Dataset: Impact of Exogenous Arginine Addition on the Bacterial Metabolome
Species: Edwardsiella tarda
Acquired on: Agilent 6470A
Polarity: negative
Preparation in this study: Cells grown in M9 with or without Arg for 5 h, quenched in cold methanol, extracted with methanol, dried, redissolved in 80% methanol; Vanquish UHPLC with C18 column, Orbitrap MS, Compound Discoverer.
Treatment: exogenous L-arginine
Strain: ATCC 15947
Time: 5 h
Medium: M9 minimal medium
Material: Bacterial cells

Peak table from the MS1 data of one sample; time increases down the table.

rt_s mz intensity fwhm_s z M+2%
329 240.974 8.4e5 14 - -
329 514.287 7.9e5 11 - -
329 218.068 7.8e5 4 - -
329 199.002 7.7e5 31 - -
329 1170.578 7.6e5 4 1 -
329 414.235 7.5e5 10 - -
329 485.107 7.4e5 3 - -
329 203.056 7.3e5 4 - -
329 196.984 7.1e5 18 - -
329 773.387 6.7e5 5 - -
329 527.213 6.7e5 2 - -
329 473.262 5.3e5 4 - -
329 273.146 5.1e5 3 - -
329 529.299 5.0e5 13 - -
329 196.994 5.0e5 2 - -
329 687.333 4.9e5 4 - -
330 344.182 2.5e6 5 1 -
330 443.251 2.2e6 6 1 -
330 369.178 2.0e6 5 - -
330 615.337 1.6e6 4 1 -
330 584.785 1.6e6 4 2 -
330 442.267 1.1e6 12 - -
330 658.343 9.8e5 5 - -
330 387.225 9.5e5 7 - -
330 145.007 8.8e5 17 - -
330 392.219 8.6e5 6 - -
330 449.204 8.5e5 3 - -
330 216.993 8.5e5 34 - -
330 912.471 7.8e5 3 - -
330 697.354 7.6e5 4 - -
330 185.081 7.4e5 13 - -
330 212.053 7.4e5 4 - -
330 203.092 5.2e5 3 - -
330 427.220 5.1e5 5 - -
330 502.252 5.0e5 10 - -
330 366.165 4.7e5 3 - -
330 264.994 4.7e5 17 - -
331 221.045 3.0e6 4 - -
331 431.192 8.1e5 5 - -
331 594.278 8.0e5 4 - -
331 383.230 7.1e5 7 - -
331 718.292 6.6e5 4 - -
331 401.204 6.6e5 5 - -
331 772.387 5.8e5 4 - -
331 447.224 5.2e5 2 - -
331 644.326 4.8e5 3 - -
331 350.172 4.7e5 5 - -
331 411.261 1.9e6 4 - -
331 454.267 1.4e6 10 - -
331 506.747 1.2e6 4 2 -
331 682.379 1.1e6 4 - -
331 195.007 1.1e6 24 - -
331 115.039 1.1e6 5 - -
331 474.236 1.0e6 4 - -
331 413.240 9.6e5 4 - -
331 1014.505 8.9e5 4 1 -
331 472.241 8.8e5 7 - -
331 294.952 7.4e5 5 - -
331 243.048 7.0e5 2 - -
331 479.156 6.9e5 3 - -
331 606.278 6.4e5 4 - -
331 629.315 6.2e5 5 - -
331 515.132 6.2e5 3 - -
331 326.172 6.0e5 4 - -
331 271.047 5.8e5 4 - -
331 716.349 5.8e5 3 - -
331 141.016 5.0e5 13 - -
331 977.926 4.8e5 2 - -
331 113.060 4.6e5 2 - -
332 194.045 3.8e6 4 - -
332 415.220 2.4e6 5 - -
332 131.036 1.7e6 4 - -
332 499.289 1.2e6 10 - -
332 132.044 1.1e6 4 - -
332 397.245 1.1e6 6 - -
332 181.047 1.1e6 3 - -
332 449.145 1.0e6 4 - -
332 372.143 6.9e5 4 - -
332 828.521 6.1e5 2 - -
332 327.122 6.0e5 3 - -
332 591.315 5.3e5 3 - -
332 199.061 5.1e5 4 - -
332 314.172 4.9e5 2 - -
332 319.133 3.1e6 4 - -
332 600.337 2.0e6 4 - -
332 365.138 1.9e6 4 - -
332 355.110 1.8e6 4 - -
332 461.167 1.4e6 5 - -
332 571.310 1.3e6 5 - -
332 143.070 1.2e6 5 - -
332 272.980 1.2e6 23 - -
332 563.294 1.2e6 4 1 -
332 215.092 8.8e5 7 - -
332 359.125 8.7e5 4 - -
332 415.255 8.6e5 6 - -
332 707.338 8.2e5 4 - -
332 989.463 7.3e5 3 - -
332 552.266 6.9e5 4 - -
332 999.995 6.6e5 4 2 -
332 155.070 6.3e5 4 - -
